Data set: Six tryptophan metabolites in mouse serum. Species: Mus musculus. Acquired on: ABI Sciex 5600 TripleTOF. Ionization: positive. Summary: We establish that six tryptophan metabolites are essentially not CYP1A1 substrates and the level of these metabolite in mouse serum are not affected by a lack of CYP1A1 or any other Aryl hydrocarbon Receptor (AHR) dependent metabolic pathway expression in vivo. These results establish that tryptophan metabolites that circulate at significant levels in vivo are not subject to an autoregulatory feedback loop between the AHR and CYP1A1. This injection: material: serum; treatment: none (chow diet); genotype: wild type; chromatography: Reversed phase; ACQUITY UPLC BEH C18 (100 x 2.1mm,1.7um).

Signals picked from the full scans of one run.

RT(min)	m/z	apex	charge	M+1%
12.35	901.5658	1.1e3	-	-
12.35	506.8080	8.9e2	-	-
12.35	481.2405	8.7e2	-	-
12.35	487.3016	7.8e2	-	-
12.35	497.2728	7.7e2	-	-
12.35	506.3335	7.6e2	-	-
12.35	496.3374	7.2e2	-	-
12.35	375.1547	6.5e2	-	-
12.35	609.3571	6.5e2	-	-
12.35	387.2310	6.4e2	-	-
12.35	535.3431	6.1e2	-	-
12.35	503.8245	5.9e2	-	-
12.35	213.1091	5.8e2	-	-
12.35	416.2340	4.8e2	-	-
12.35	324.1855	4.2e2	-	-
12.35	269.1345	3.9e2	-	-
12.35	361.2375	3.3e2	-	-
12.39	365.1936	1.8e3	-	-
12.39	390.2674	1.2e3	-	-
12.39	547.8518	1.0e3	-	-
12.39	802.5334	1.0e3	-	-
12.39	550.8329	9.6e2	-	-
12.39	345.1427	9.5e2	-	-
12.39	525.8393	9.1e2	2	67
12.39	572.3438	8.4e2	-	-
12.39	481.8134	7.1e2	-	-
12.39	769.4931	5.7e2	-	-
12.39	463.2675	5.7e2	-	-
12.39	395.2028	5.5e2	-	-
12.39	462.3125	5.4e2	-	-
12.39	139.1116	5.0e2	-	-
12.39	226.1809	4.6e2	-	-
12.39	359.2391	4.5e2	-	-
12.39	477.2851	4.2e2	-	-
12.43	237.1477	1.5e3	-	-
12.43	476.2789	8.1e2	-	-
12.43	457.2806	5.7e2	-	-
12.48	242.1744	2.8e3	-	-
12.48	415.2322	2.1e3	-	-
12.48	409.1622	1.8e3	-	-
12.48	635.3946	7.6e2	-	-
12.48	591.3697	6.4e2	-	-
12.48	547.3475	5.7e2	-	-
12.48	459.2945	5.5e2	-	-
12.52	483.2975	1.9e3	-	-
12.52	377.2302	1.3e3	-	-
12.52	523.2921	1.2e3	-	-
12.52	331.1859	1.1e3	-	-
12.52	441.2087	1.1e3	-	-
12.52	487.3390	9.8e2	-	-
12.52	505.3000	7.3e2	-	-
12.52	723.4492	6.1e2	-	-
12.52	671.1823	6.0e2	-	-
12.52	503.3213	5.6e2	-	-
12.52	335.1822	5.6e2	-	-
12.52	373.2177	5.2e2	-	-
12.52	436.7811	4.3e2	-	-
12.52	507.2917	4.2e2	-	-
12.52	349.1973	3.7e2	-	-
12.56	495.3076	1.3e3	-	-
12.56	281.1719	1.0e3	-	-
12.56	293.1715	8.8e2	-	-
12.56	366.1402	3.7e2	-	-
12.61	257.1744	2.4e3	-	-
12.65	389.2670	1.3e3	-	-
12.65	557.3409	1.2e3	-	-
12.65	623.3789	1.0e3	-	-
12.65	601.3632	9.6e2	-	-
12.65	554.8596	8.6e2	-	-
12.65	532.8479	7.6e2	-	-
12.65	645.3898	5.7e2	-	-
12.65	299.1843	5.6e2	-	-
12.65	546.8497	3.7e2	-	-
12.65	430.3716	2.8e2	-	-
12.65	459.8010	2.5e2	-	-
12.69	327.2167	2.5e3	-	-
12.69	535.3249	1.6e3	-	-
12.69	579.3546	1.5e3	-	-
12.69	362.2544	1.4e3	-	-
12.69	305.1717	1.3e3	-	-
12.69	437.3037	1.3e3	-	-
12.69	414.3191	1.3e3	-	-
12.69	489.3154	1.1e3	-	-
12.69	353.1573	1.1e3	-	-
12.69	577.3730	1.1e3	-	-
12.69	498.2879	1.0e3	1	44
12.69	483.2579	9.7e2	-	-
12.69	251.1626	9.6e2	-	-
12.69	513.3417	8.3e2	-	-
12.69	291.1569	8.0e2	-	-
12.69	620.8982	8.0e2	-	-
12.69	337.1986	7.7e2	-	-
12.69	598.8868	6.8e2	-	-
12.69	576.8752	6.7e2	-	-
12.69	497.2897	6.0e2	-	-
12.69	395.2969	6.0e2	-	-
12.69	266.1751	5.3e2	-	-
12.69	407.2425	4.8e2	-	-
12.69	275.1628	4.5e2	-	-
12.69	667.4101	4.4e2	-	-
